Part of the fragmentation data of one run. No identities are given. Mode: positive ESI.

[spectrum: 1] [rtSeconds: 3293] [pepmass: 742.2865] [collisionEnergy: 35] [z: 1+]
peak,m/z,Height %
1,274.1888,2
2,339.2832,2
3,399.3026,3
4,417.3136,3
5,449.2662,4
6,467.4415,1
7,474.3525,3
8,492.3609,4
9,577.3892,47
10,595.3208,36
11,612.4779,2
12,613.3167,5
13,631.2977,5
14,649.4218,9
15,667.3770,4
16,688.4449,3
17,706.2968,55
18,724.2363,100

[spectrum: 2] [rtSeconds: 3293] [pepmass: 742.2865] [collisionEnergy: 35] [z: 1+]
peak,m/z,Height %
1,274.2278,2
2,339.2982,1
3,399.3342,3
4,417.4500,3
5,449.3129,2
6,474.3159,2
7,492.3002,3
8,577.3873,41
9,595.3333,34
10,613.2481,6
11,631.2859,4
12,649.4296,6
13,667.4068,3
14,688.4199,2
15,706.3320,52
16,707.3702,2
17,724.2645,100
18,725.3278,4

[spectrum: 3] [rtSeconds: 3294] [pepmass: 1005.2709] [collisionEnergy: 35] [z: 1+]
peak,m/z,Height %
1,337.1417,1
2,519.1155,20
3,703.0310,3
4,858.4199,1
5,950.4413,2
6,975.1172,100
7,986.2648,7
8,987.1938,10

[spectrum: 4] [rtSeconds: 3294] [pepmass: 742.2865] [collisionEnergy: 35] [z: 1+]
peak,m/z,Height %
1,577.2891,8
2,578.3484,32
3,579.3455,21
4,595.4969,9
5,596.3430,25
6,597.3237,18
7,614.2250,5
8,615.3403,3
9,632.3893,3
10,633.4231,3
11,650.3124,5
12,651.3697,4
13,668.2130,3
14,689.4606,3
15,707.3160,49
16,708.3986,32
17,725.2554,100
18,726.2528,57

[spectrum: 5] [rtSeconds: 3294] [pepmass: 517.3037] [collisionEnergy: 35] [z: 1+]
peak,m/z,Height %
1,248.1891,20
2,261.0322,17
3,307.1324,21
4,324.2532,16
5,336.2719,20
6,353.2668,16
7,354.3693,18
8,371.2746,32
9,386.2966,10
10,387.2835,32
11,388.4629,81
12,437.3635,14
13,454.3018,13
14,472.4501,13
15,482.4014,20
16,483.4045,50
17,499.5464,30
18,500.3630,100

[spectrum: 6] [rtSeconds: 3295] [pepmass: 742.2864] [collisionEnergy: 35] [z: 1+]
peak,m/z,Height %
1,274.1624,2
2,339.3737,2
3,399.3749,3
4,417.3105,4
5,449.2909,3
6,474.3463,3
7,492.3105,5
8,494.3835,1
9,577.3593,47
10,595.3301,36
11,612.5644,3
12,613.4299,4
13,631.3957,5
14,649.4235,8
15,667.4460,3
16,688.3747,3
17,706.3368,56
18,724.2392,100

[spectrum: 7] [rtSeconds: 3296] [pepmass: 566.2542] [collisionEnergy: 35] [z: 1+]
peak,m/z,Height %
1,271.1287,3
2,370.3408,2
3,388.3150,100
4,422.3859,1
5,433.1622,1
6,491.2780,2
7,509.3441,2
8,548.3809,5

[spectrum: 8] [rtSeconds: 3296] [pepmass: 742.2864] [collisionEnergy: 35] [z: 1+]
peak,m/z,Height %
1,418.3120,2
2,449.2731,2
3,493.2987,2
4,577.3951,6
5,578.3793,32
6,579.4305,5
7,595.3249,6
8,596.2773,27
9,597.3196,4
10,614.3189,4
11,632.3558,4
12,650.3557,5
13,668.3592,3
14,689.3868,2
15,707.3253,51
16,708.4134,8
17,725.2775,100
18,726.3533,14

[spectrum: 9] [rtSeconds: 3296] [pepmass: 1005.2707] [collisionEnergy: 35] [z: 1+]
peak,m/z,Height %
1,323.1574,2
2,337.2068,3
3,469.3867,1
4,493.0917,1
5,519.2318,21
6,520.0773,6
7,543.2202,2
8,717.1726,2
9,718.3229,2
10,858.3458,4
11,859.3433,2
12,876.4188,1
13,890.2834,3
14,969.7352,1
15,975.1816,87
16,976.2800,100
17,987.2775,15
18,988.1815,18

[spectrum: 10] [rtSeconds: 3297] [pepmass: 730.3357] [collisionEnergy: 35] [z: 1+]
peak,m/z,Height %
1,215.1307,1
2,231.1000,2
3,257.0789,5
4,277.2289,7
5,362.1533,2
6,437.3194,27
7,455.2357,16
8,473.3124,4
9,546.9994,1
10,583.2137,1
11,619.3124,1
12,637.4244,3
13,655.3983,9
14,668.2714,1
15,694.3685,15
16,695.3282,4
17,712.3088,100
18,713.3911,2

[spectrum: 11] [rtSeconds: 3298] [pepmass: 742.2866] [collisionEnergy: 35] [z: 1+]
peak,m/z,Height %
1,274.1543,2
2,339.3079,2
3,399.2862,4
4,417.3254,3
5,449.3655,2
6,467.3660,1
7,474.2830,3
8,492.3515,4
9,577.3662,49
10,595.3049,36
11,612.4118,2
12,613.2775,5
13,631.3942,4
14,649.3511,8
15,667.3589,4
16,688.4076,3
17,706.3286,56
18,724.2573,100

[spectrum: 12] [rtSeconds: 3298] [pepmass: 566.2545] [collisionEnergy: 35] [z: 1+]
peak,m/z,Height %
1,271.1192,5
2,272.2316,1
3,370.3383,2
4,388.2941,100
5,422.3807,1
6,433.0956,2
7,491.4071,2
8,509.4005,2
9,548.3514,6

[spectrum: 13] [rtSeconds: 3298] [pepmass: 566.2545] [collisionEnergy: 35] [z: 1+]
peak,m/z,Height %
1,370.3004,2
2,388.3384,100
3,389.2671,22
4,491.2725,2
5,509.4259,2
6,548.3253,4
7,549.3902,2

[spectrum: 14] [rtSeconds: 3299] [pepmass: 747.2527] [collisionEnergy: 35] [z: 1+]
peak,m/z,Height %
1,271.0704,100
2,308.2041,2
3,349.2863,1
4,433.0715,65
5,439.1966,1
6,567.3752,2
7,580.6243,1
8,581.4040,2
9,585.1816,12
10,599.4168,12
11,600.4742,3
12,671.3360,2
13,710.2870,4
14,714.3452,1
15,728.2416,14
16,729.3656,3

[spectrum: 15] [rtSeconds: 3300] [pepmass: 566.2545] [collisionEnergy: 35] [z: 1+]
peak,m/z,Height %
1,271.1220,6
2,272.2463,1
3,370.2902,2
4,388.3060,100
5,433.1102,3
6,491.3448,2
7,505.4328,1
8,509.4053,2
9,548.3600,5

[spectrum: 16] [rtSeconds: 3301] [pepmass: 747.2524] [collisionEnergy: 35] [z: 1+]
peak,m/z,Height %
1,271.1005,100
2,313.2178,2
3,433.1264,64
4,581.3168,2
5,585.2817,13
6,598.7905,1
7,599.4212,7
8,600.3399,2
9,671.4030,1
10,710.3521,3
11,711.1940,1
12,728.2244,9
13,729.3448,4

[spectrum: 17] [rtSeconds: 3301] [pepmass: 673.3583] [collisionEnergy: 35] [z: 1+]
peak,m/z,Height %
1,244.2563,2
2,373.2852,28
3,381.3105,2
4,389.2828,3
5,468.3981,2
6,482.6548,2
7,483.5134,4
8,500.3480,5
9,501.4039,10
10,510.3058,16
11,517.4092,64
12,527.3501,13
13,529.4879,2
14,545.4593,4
15,629.4740,2
16,639.5234,6
17,655.3265,4
18,656.4476,100

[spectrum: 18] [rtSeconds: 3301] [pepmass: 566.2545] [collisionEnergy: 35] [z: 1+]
peak,m/z,Height %
1,370.3168,2
2,388.3625,100
3,389.3269,20
4,422.2715,1
5,491.2875,1
6,509.3865,1
7,548.3624,4
8,549.4518,2

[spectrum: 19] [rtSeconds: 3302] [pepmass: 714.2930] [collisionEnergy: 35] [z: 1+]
peak,m/z,Height %
1,407.1719,1
2,549.3588,2
3,567.3931,100
4,584.7578,2
5,585.3806,6
6,639.3530,14
7,695.2610,1
8,696.2687,7

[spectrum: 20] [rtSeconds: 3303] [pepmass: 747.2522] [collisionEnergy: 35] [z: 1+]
peak,m/z,Height %
1,271.0511,100
2,313.1577,1
3,367.2496,1
4,433.1096,63
5,581.5464,1
6,584.6974,1
7,585.3547,12
8,599.4006,4
9,600.3942,1
10,710.3829,2
11,728.2408,8
12,729.3549,3

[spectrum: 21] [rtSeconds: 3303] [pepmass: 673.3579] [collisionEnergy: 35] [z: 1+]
peak,m/z,Height %
1,371.4167,2
2,373.2126,37
3,389.2457,2
4,473.3764,2
5,482.4648,4
6,483.4337,3
7,485.4183,3
8,500.3096,5
9,501.3030,8
10,510.3477,16
11,517.3854,63
12,527.3943,13
13,529.4095,2
14,545.4738,4
15,638.4117,2
16,639.4031,5
17,655.4217,4
18,656.4052,100

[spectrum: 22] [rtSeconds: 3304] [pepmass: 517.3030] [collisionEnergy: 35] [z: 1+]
peak,m/z,Height %
1,321.3286,1
2,339.2847,3
3,340.3716,1
4,356.3748,4
5,357.4227,2
6,371.2950,4
7,372.3680,2
8,388.3944,100
9,389.3334,41
10,450.2914,2
11,451.3552,2
12,467.5721,1
13,468.4297,2
14,485.2883,3
15,486.4025,1
16,500.3910,14
17,501.4610,8

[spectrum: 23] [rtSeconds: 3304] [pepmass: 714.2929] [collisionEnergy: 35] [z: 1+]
peak,m/z,Height %
1,407.1818,2
2,549.3813,2
3,567.3058,100
4,585.3660,6
5,639.3501,15
6,695.3593,1
7,696.3999,5

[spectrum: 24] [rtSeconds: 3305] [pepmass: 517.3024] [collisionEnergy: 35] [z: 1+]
peak,m/z,Height %
1,321.3366,1
2,339.3214,2
3,356.3644,4
4,357.3762,2
5,371.4158,4
6,372.3737,2
7,388.4041,100
8,389.3228,38
9,450.3083,2
10,451.3998,1
11,468.3643,2
12,485.3374,2
13,499.4103,4
14,500.3843,16
15,501.3703,7

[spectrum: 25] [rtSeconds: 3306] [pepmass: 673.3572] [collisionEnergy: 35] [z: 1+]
peak,m/z,Height %
1,373.2718,29
2,389.3507,3
3,468.4171,2
4,482.4417,2
5,483.4323,4
6,485.4832,2
7,500.5163,6
8,501.3874,7
9,509.5088,2
10,510.3880,14
11,517.3917,58
12,527.4433,11
13,529.4193,3
14,545.5934,4
15,629.6282,2
16,639.4391,5
17,656.3824,100
18,657.3702,2

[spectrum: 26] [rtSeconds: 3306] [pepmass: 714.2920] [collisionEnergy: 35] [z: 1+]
peak,m/z,Height %
1,549.3375,2
2,567.3255,100
3,585.2919,6
4,639.3558,15
5,696.2700,7

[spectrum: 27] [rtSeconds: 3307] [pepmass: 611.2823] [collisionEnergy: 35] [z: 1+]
peak,m/z,Height %
1,561.3660,13
2,579.2620,100
3,593.2761,4

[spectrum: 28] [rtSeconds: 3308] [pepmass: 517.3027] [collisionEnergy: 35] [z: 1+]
peak,m/z,Height %
1,321.3030,1
2,339.2799,3
3,356.3656,5
4,371.3620,4
5,372.3774,2
6,388.3625,100
7,389.3325,35
8,450.2615,2
9,451.3607,1
10,468.3401,2
11,485.3543,2
12,486.4407,1
13,499.4135,5
14,500.3583,16
15,501.3568,6

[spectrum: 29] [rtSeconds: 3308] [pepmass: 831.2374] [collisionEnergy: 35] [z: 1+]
peak,m/z,Height %
1,271.0815,76
2,313.2779,3
3,379.2661,1
4,403.2612,2
5,433.1482,7
6,475.2935,2
7,519.1609,100
8,561.1833,2
9,583.2493,7
10,651.2957,2
11,701.2357,2
12,745.2333,3
13,812.2978,4
14,813.2344,4

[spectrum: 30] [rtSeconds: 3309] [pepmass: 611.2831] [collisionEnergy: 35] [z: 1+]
peak,m/z,Height %
1,561.4164,11
2,579.2776,100
3,593.4532,3

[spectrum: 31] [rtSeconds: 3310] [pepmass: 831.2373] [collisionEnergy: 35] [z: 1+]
peak,m/z,Height %
1,271.0717,69
2,277.1015,1
3,313.0954,3
4,403.1813,2
5,433.2100,8
6,475.2017,4
7,501.2170,2
8,519.1621,100
9,520.2045,1
10,561.3230,3
11,583.2726,5
12,651.1641,5
13,701.4680,1
14,745.2166,3
15,787.4434,1
16,798.4772,1
17,812.3204,3
18,813.2691,5

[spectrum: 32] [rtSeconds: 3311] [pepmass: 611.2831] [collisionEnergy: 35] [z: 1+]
peak,m/z,Height %
1,561.4322,13
2,579.2931,100
3,593.1953,3

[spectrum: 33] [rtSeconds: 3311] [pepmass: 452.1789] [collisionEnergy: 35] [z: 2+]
peak,m/z,Height %
1,306.2277,2
2,308.2051,6
3,320.2166,1
4,362.8917,1
5,371.6835,12
6,378.8289,10
7,387.8404,11
8,398.7670,2
9,405.1288,1
10,408.6253,2
11,414.7264,4
12,427.3333,1
13,434.3371,12
14,436.1889,100
15,443.3700,4
16,564.4409,1
17,596.0966,1
18,613.2769,1

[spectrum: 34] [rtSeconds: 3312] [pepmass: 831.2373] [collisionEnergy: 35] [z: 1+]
peak,m/z,Height %
1,271.0544,74
2,272.0798,8
3,313.0659,2
4,403.2747,2
5,433.1020,8
6,434.1155,2
7,475.2334,2
8,501.3173,1
9,519.1573,100
10,520.2024,21
11,561.1953,2
12,583.3323,6
13,584.3574,2
14,651.2579,3
15,745.1538,3
16,813.3179,4
17,814.2413,3

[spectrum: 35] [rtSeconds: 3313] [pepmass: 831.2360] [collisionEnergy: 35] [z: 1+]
peak,m/z,Height %
1,271.1553,64
2,313.2830,1
3,403.2669,1
4,433.1736,7
5,475.3151,3
6,501.2505,1
7,519.1467,100
8,561.3126,2
9,583.2828,6
10,651.1750,3
11,683.2916,3
12,699.3126,1
13,701.3147,2
14,745.2250,3
15,787.2047,1
16,812.4957,4
17,813.3196,3

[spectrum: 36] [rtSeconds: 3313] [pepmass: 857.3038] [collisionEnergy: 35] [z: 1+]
peak,m/z,Height %
1,337.3671,47
2,355.1828,33
3,519.3519,33
4,584.3094,37
5,623.2634,32
6,677.5731,25
7,693.3890,31
8,694.9016,31
9,710.0385,77
10,710.8773,42
11,727.4404,45
12,728.2621,99
13,767.7263,23
14,771.3085,38
15,826.4294,21
16,834.5892,25
17,838.6138,72
18,839.4487,100

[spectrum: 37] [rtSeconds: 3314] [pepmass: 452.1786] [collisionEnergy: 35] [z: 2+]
peak,m/z,Height %
1,308.1752,3
2,314.2950,1
3,362.5309,1
4,371.7456,16
5,378.6982,10
6,387.6436,15
7,399.1813,1
8,408.5007,1
9,414.7867,5
10,427.2171,1
11,434.3645,9
12,436.2056,100
13,443.3816,6
14,590.2632,1
15,596.3289,1
16,719.3195,2
17,751.2828,1

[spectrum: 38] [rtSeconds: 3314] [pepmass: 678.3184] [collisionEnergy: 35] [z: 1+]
peak,m/z,Height %
1,244.2487,9
2,318.3065,42
3,335.3558,100
4,356.3524,9
5,360.2706,24
6,371.3380,11
7,373.1949,9
8,405.3427,22
9,456.4088,15
10,483.4178,12
11,500.4412,63
12,532.3301,11
13,534.5097,7
14,549.3996,25
15,634.5482,10
16,659.4902,9
17,660.3687,11
18,661.4672,35

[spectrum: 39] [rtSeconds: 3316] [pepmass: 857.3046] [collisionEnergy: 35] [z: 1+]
peak,m/z,Height %
1,337.2595,22
2,433.2773,23
3,473.3054,16
4,549.2650,21
5,618.4141,19
6,624.5113,16
7,633.9122,19
8,647.3600,25
9,693.4672,56
10,694.5513,49
11,710.2654,17
12,727.3575,51
13,728.3902,73
14,783.8860,16
15,809.0721,21
16,820.9012,22
17,838.5568,76
18,839.3792,100

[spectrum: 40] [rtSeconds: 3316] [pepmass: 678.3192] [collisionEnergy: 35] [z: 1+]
peak,m/z,Height %
1,231.1549,6
2,269.0863,5
3,318.3304,33
4,335.2751,100
5,360.2538,23
6,371.3965,11
7,373.2769,7
8,405.3433,22
9,437.4114,7
10,443.2448,8
11,456.5290,13
12,483.3434,10
13,500.3129,59
14,549.3014,26
15,617.4063,7
16,634.5667,12
17,660.2748,11
18,661.4374,26

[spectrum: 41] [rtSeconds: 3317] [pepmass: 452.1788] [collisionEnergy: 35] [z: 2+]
peak,m/z,Height %
1,306.0790,2
2,308.1505,5
3,314.7287,1
4,371.7688,18
5,378.7017,13
6,387.6659,21
7,398.7764,3
8,407.7518,1
9,414.7670,4
10,420.7757,1
11,427.4216,2
12,433.3469,1
13,434.4578,5
14,435.2702,3
15,436.2350,100
16,443.3655,2
17,540.1902,1
18,564.2511,1

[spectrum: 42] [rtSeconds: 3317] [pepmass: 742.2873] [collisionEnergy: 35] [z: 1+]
peak,m/z,Height %
1,416.4359,4
2,417.3694,7
3,435.4035,2
4,577.3190,20
5,578.4060,6
6,595.2621,33
7,596.3742,10
8,612.5554,5
9,613.3037,19
10,614.4461,5
11,631.2823,6
12,649.4379,6
13,667.4602,5
14,688.5247,2
15,706.3235,58
16,707.3901,16
17,724.2623,100
18,725.2945,28

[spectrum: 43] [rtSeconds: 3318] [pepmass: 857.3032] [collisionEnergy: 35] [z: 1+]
peak,m/z,Height %
1,277.2767,16
2,323.3691,13
3,337.2675,30
4,483.3193,9
5,633.1954,11
6,649.4813,21
7,678.6829,9
8,691.9416,12
9,693.3391,18
10,694.3769,40
11,702.3391,9
12,709.5673,18
13,728.1014,70
14,809.1874,9
15,827.5790,18
16,835.0678,10
17,838.2408,61
18,839.4135,100

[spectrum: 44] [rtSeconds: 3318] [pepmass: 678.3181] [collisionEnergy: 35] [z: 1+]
peak,m/z,Height %
1,231.1271,7
2,244.1550,8
3,318.2117,41
4,335.3392,100
5,360.2033,26
6,371.2775,9
7,373.3621,10
8,405.4025,19
9,437.3406,7
10,443.2795,7
11,456.4198,13
12,483.3325,10
13,500.3798,60
14,532.4062,8
15,549.3812,22
16,634.4993,14
17,660.3897,11
18,661.4054,29

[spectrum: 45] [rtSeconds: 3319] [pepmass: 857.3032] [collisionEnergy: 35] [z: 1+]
peak,m/z,Height %
1,467.4391,12
2,500.1512,13
3,550.2313,37
4,564.3885,16
5,584.3810,22
6,651.2526,24
7,693.3542,22
8,694.3232,20
9,696.2971,16
10,710.3244,30
11,728.4258,55
12,729.2311,59
13,747.2986,18
14,796.4731,24
15,797.3698,18
16,839.2977,100
17,839.9504,18
18,840.6352,45

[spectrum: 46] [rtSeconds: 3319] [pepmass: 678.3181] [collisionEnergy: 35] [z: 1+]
peak,m/z,Height %
1,231.1492,7
2,318.2252,38
3,335.2505,100
4,336.2872,17
5,360.1793,21
6,373.3570,7
7,405.3542,18
8,443.3081,8
9,456.4456,8
10,483.3247,8
11,500.3586,50
12,501.4706,15
13,534.4193,8
14,549.4127,21
15,550.3950,9
16,634.3998,9
17,661.3602,24
18,662.3459,9

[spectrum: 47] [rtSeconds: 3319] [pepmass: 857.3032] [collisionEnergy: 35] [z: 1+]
peak,m/z,Height %
1,275.2976,16
2,338.9850,15
3,414.8354,15
4,453.6847,16
5,519.0850,24
6,585.3819,16
7,668.1147,25
8,671.9033,16
9,695.7203,15
10,702.7481,21
11,711.1303,59
12,718.4585,15
13,729.5336,24
14,730.3686,56
15,778.3802,19
16,828.3806,16
17,840.2619,100
18,840.9375,32

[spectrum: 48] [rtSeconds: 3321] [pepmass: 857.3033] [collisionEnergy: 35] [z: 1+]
peak,m/z,Height %
1,271.0499,14
2,337.1936,27
3,443.3775,19
4,539.2458,12
5,541.4996,13
6,550.2313,44
7,581.3551,18
8,651.2380,21
9,653.1284,13
10,694.3976,43
11,695.4711,67
12,710.4052,59
13,711.3228,23
14,728.2983,100
15,729.1342,58
16,814.6513,15
17,827.0033,66
18,840.2741,83

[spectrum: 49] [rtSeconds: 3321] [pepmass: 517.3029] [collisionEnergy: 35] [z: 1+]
peak,m/z,Height %
1,321.2404,1
2,339.3115,3
3,356.3994,4
4,371.3932,4
5,388.3084,100
6,450.3537,2
7,468.3801,2
8,485.3591,2
9,499.2824,7
10,500.4537,15

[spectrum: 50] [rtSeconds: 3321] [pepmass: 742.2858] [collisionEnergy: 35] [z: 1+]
peak,m/z,Height %
1,416.3072,67
2,417.2857,16
3,466.2466,6
4,566.3856,7
5,576.5488,5
6,577.3204,21
7,594.3729,38
8,595.2993,40
9,612.2884,100
10,613.4024,29
11,631.2922,5
12,648.4536,5
13,666.3044,16
14,667.3746,9
15,705.1779,5
16,706.3498,49
17,723.3358,57
18,724.4018,80

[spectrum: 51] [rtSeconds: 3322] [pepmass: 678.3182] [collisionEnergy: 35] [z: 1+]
peak,m/z,Height %
1,231.0776,9
2,318.2703,33
3,335.2538,100
4,336.3624,17
5,360.2955,25
6,371.4292,9
7,373.4002,8
8,405.2919,14
9,456.3374,11
10,483.3464,9
11,500.3802,45
12,501.4296,17
13,549.3359,21
14,550.4559,10
15,634.5633,10
16,660.4268,11
17,661.4091,27
18,662.3765,10

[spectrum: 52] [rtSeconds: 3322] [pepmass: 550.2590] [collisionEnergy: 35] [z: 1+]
peak,m/z,Height %
1,206.0765,5
2,243.2621,15
3,260.1676,13
4,317.3812,3
5,318.3171,7
6,354.3419,7
7,363.1494,5
8,372.3564,30
9,403.4116,4
10,404.1843,4
11,421.3647,18
12,447.2485,5
13,475.2928,100
14,506.4633,5
15,514.3929,4
16,522.3459,4
17,531.5192,9
18,532.4222,20

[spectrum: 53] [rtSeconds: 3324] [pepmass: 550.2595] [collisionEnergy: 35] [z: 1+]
peak,m/z,Height %
1,206.1757,4
2,243.1215,10
3,257.1783,3
4,260.1484,15
5,318.3136,7
6,354.3705,6
7,363.1853,4
8,372.2734,36
9,403.4616,4
10,404.2888,4
11,421.3950,8
12,431.3105,2
13,438.3279,3
14,447.3223,6
15,475.2723,100
16,506.4146,7
17,531.5663,4
18,532.3303,17

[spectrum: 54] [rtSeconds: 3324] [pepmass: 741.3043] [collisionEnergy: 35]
peak,m/z,Height %
1,380.2952,3
2,416.3312,82
3,433.3212,6
4,434.3400,2
5,466.3214,7
6,566.4091,6
7,576.4252,6
8,593.4059,6
9,594.3178,32
10,611.2998,22
11,612.2935,100
12,648.3470,7
13,665.6205,10
14,666.4925,21
15,704.1946,6
16,705.1752,5
17,722.2966,33
18,723.3544,60

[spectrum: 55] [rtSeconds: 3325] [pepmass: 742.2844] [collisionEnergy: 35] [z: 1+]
peak,m/z,Height %
1,416.3089,64
2,417.3732,17
3,466.2565,6
4,566.4786,4
5,576.3756,6
6,577.4310,11
7,594.2779,30
8,595.3602,26
9,612.2750,100
10,613.3922,32
11,648.3338,7
12,649.3343,4
13,666.3948,16
14,667.3947,7
15,705.2786,5
16,706.3602,16
17,723.3383,58
18,724.4211,41

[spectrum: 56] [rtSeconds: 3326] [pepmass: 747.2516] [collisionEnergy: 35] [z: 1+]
peak,m/z,Height %
1,271.0540,100
2,313.1989,1
3,433.1674,47
4,585.3078,10
5,728.2299,4
6,729.3102,1

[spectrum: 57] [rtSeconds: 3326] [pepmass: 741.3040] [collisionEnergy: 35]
peak,m/z,Height %
1,380.2538,5
2,416.3687,86
3,433.2885,5
4,434.2486,3
5,466.3293,8
6,566.4472,8
7,576.4024,7
8,593.4709,10
9,594.3797,36
10,611.4316,24
11,612.2985,100
12,648.4265,5
13,665.2871,4
14,666.4079,21
15,704.2509,10
16,705.2637,6
17,722.2613,27
18,723.3325,66

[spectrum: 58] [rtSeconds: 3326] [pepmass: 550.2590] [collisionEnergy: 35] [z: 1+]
peak,m/z,Height %
1,206.0236,3
2,243.2193,9
3,260.1650,15
4,291.1689,3
5,301.2232,2
6,317.1021,3
7,318.2886,8
8,326.3216,3
9,354.3093,6
10,363.1632,4
11,372.3352,24
12,404.2450,3
13,421.3520,2
14,447.3353,3
15,475.2537,100
16,506.3908,8
17,531.6878,5
18,532.3333,14

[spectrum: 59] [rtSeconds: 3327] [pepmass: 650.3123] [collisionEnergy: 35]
peak,m/z,Height %
1,205.1783,1
2,302.0802,2
3,429.4216,2
4,496.3488,1
5,503.4138,6
6,520.0419,2
7,521.5505,4
8,541.3445,2
9,559.6448,2
10,577.4277,3
11,589.1240,2
12,605.3722,4
13,613.3010,2
14,615.4119,2
15,631.6063,19
16,632.3238,100
17,632.9682,2
18,640.4761,2

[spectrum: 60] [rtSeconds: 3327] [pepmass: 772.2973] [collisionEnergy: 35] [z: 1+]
peak,m/z,Height %
1,271.0912,2
2,308.0890,4
3,447.2982,4
4,465.2650,4
5,589.2935,16
6,607.3537,18
7,624.7779,3
8,625.4215,33
9,642.7186,3
10,643.3868,25
11,661.5088,4
12,694.2045,4
13,697.4528,16
14,718.2705,29
15,722.3870,5
16,736.2062,97
17,740.3658,11
18,754.2113,100

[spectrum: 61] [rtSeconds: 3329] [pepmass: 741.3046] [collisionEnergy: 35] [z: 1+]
peak,m/z,Height %
1,380.2845,5
2,416.3648,89
3,433.4380,3
4,434.4102,4
5,466.3546,6
6,566.3954,8
7,576.3173,7
8,593.2521,5
9,594.2851,40
10,611.3815,17
11,612.3100,100
12,648.4267,9
13,665.2176,4
14,666.3931,25
15,704.2271,10
16,705.2314,7
17,722.2621,28
18,723.3297,65

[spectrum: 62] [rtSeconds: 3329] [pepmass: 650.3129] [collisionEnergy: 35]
peak,m/z,Height %
1,348.1888,2
2,444.0042,3
3,470.3922,2
4,485.2820,2
5,487.3941,2
6,489.1348,2
7,503.5558,2
8,520.2651,2
9,568.7151,4
10,576.1956,3
11,584.1206,3
12,585.7599,5
13,589.6724,3
14,602.4749,4
15,620.0952,4
16,626.4469,2
17,631.6912,7
18,632.2980,100

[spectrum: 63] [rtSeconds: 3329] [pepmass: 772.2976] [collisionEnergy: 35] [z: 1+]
peak,m/z,Height %
1,271.0671,5
2,308.0994,4
3,447.2798,5
4,540.1723,3
5,589.2980,12
6,602.2585,3
7,607.2923,17
8,625.2766,25
9,643.2809,29
10,661.2414,4
11,676.1648,3
12,694.1791,4
13,697.2653,11
14,718.3696,32
15,722.3863,6
16,736.2814,87
17,740.2321,8
18,754.2276,100

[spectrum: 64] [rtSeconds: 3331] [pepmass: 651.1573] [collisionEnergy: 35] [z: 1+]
peak,m/z,Height %
1,271.0969,100
2,313.2094,1
3,403.2369,3
4,433.1651,5
5,475.1569,3
6,501.1748,1
7,519.1536,67
8,565.1436,5
9,632.2662,17
10,633.3195,1

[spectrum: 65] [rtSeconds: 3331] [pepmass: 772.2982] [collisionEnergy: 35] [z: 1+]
peak,m/z,Height %
1,271.1201,7
2,433.0573,3
3,447.1478,6
4,465.2922,4
5,589.3639,12
6,607.3773,20
7,625.4081,24
8,642.7722,5
9,643.3989,15
10,661.4199,3
11,679.4274,4
12,694.2476,4
13,697.3290,7
14,718.3204,28
15,722.2884,5
16,736.2130,100
17,740.3143,7
18,754.1880,100

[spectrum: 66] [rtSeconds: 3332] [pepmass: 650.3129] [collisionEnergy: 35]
peak,m/z,Height %
1,347.9321,3
2,427.1036,6
3,480.1685,3
4,481.0315,5
5,485.5923,2
6,504.5311,3
7,515.9190,2
8,547.4826,2
9,561.3596,3
10,584.4264,2
11,592.6161,2
12,599.8655,3
13,602.3870,6
14,615.7910,4
15,619.2695,2
16,631.6434,21
17,632.3239,100
18,641.6606,3

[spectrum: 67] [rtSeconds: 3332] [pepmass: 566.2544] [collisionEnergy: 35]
peak,m/z,Height %
1,178.9898,2
2,271.0844,33
3,272.1611,10
4,308.2523,3
5,370.3615,2
6,388.2592,69
7,401.2886,8
8,403.1701,2
9,419.2745,100
10,433.1806,16
11,434.1080,5
12,437.1489,12
13,491.2990,14
14,505.4367,2
15,547.5705,6
16,548.3406,16
17,549.2886,3
18,556.8386,2

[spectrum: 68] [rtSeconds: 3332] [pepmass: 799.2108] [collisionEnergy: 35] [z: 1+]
peak,m/z,Height %
1,235.0905,9
2,271.0442,82
3,303.2073,10
4,323.1427,15
5,433.1368,33
6,437.1705,9
7,576.3606,12
8,594.2870,16
9,651.3240,83
10,652.3953,25
11,669.2233,71
12,670.3762,19
13,705.1881,9
14,723.3871,9
15,754.3959,12
16,762.3911,12
17,780.3149,100
18,781.3943,41

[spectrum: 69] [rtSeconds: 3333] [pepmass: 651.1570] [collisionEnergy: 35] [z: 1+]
peak,m/z,Height %
1,271.0636,100
2,313.0873,1
3,403.2552,3
4,433.0859,5
5,475.1031,5
6,519.1622,72
7,565.1953,7
8,632.2834,10
9,633.2382,2

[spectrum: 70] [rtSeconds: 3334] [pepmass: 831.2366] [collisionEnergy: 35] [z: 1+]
peak,m/z,Height %
1,271.0554,100
2,295.1264,1
3,313.2307,4
4,367.2243,1
5,433.1669,6
6,475.3355,3
7,501.1340,3
8,519.2092,89
9,547.2776,6
10,560.8310,1
11,565.2395,6
12,583.3295,11
13,701.3577,2
14,745.1227,4
15,777.2385,3
16,795.2558,3
17,812.4855,5
18,813.3536,18

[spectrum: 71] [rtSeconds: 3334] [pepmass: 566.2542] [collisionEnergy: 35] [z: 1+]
peak,m/z,Height %
1,178.9841,3
2,259.1465,2
3,271.0529,35
4,272.1469,14
5,274.0667,2
6,388.2877,86
7,401.3149,11
8,419.3609,100
9,433.1301,16
10,434.1819,8
11,436.5336,3
12,437.1771,10
13,491.2970,12
14,505.3312,4
15,547.3809,7
16,548.2542,20
17,556.6193,4
18,557.3592,3

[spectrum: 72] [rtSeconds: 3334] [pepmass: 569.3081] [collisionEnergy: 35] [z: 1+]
peak,m/z,Height %
1,300.3737,2
2,318.2958,20
3,319.2251,3
4,347.3036,2
5,356.4020,2
6,373.2603,2
7,383.3245,2
8,388.2995,3
9,390.2932,3
10,391.3806,5
11,419.4058,3
12,421.3937,3
13,450.3936,10
14,468.2933,11
15,533.3090,5
16,534.4844,2
17,551.3176,100
18,552.2175,3

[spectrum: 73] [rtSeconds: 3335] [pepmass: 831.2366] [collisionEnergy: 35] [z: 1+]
peak,m/z,Height %
1,271.0453,100
2,272.1676,10
3,313.1840,3
4,367.2440,2
5,433.1615,5
6,475.1089,3
7,519.1318,88
8,520.2029,16
9,547.1777,6
10,565.2628,6
11,566.1677,3
12,583.2129,12
13,584.2859,3
14,745.2842,6
15,777.2913,2
16,795.1890,3
17,813.1799,23
18,814.1889,8

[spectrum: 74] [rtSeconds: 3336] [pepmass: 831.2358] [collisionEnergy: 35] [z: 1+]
peak,m/z,Height %
1,271.0614,100
2,313.2139,3
3,367.1887,2
4,433.1681,6
5,439.2246,2
6,475.2160,2
7,501.1207,2
8,519.1538,86
9,525.3140,2
10,547.2111,6
11,561.1861,2
12,565.2294,7
13,583.2355,12
14,745.2072,4
15,777.3325,3
16,795.2864,5
17,812.6305,9
18,813.3620,17

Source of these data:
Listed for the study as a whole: Petroselinum crispum, blank sample
Instrument: LTQ-FT (Thermo Fisher Scientific)
This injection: treatment: cultivation shelf grown; tissue: root; cultivar: Paramount
Study: LC-MS analysis of parsley
Accession: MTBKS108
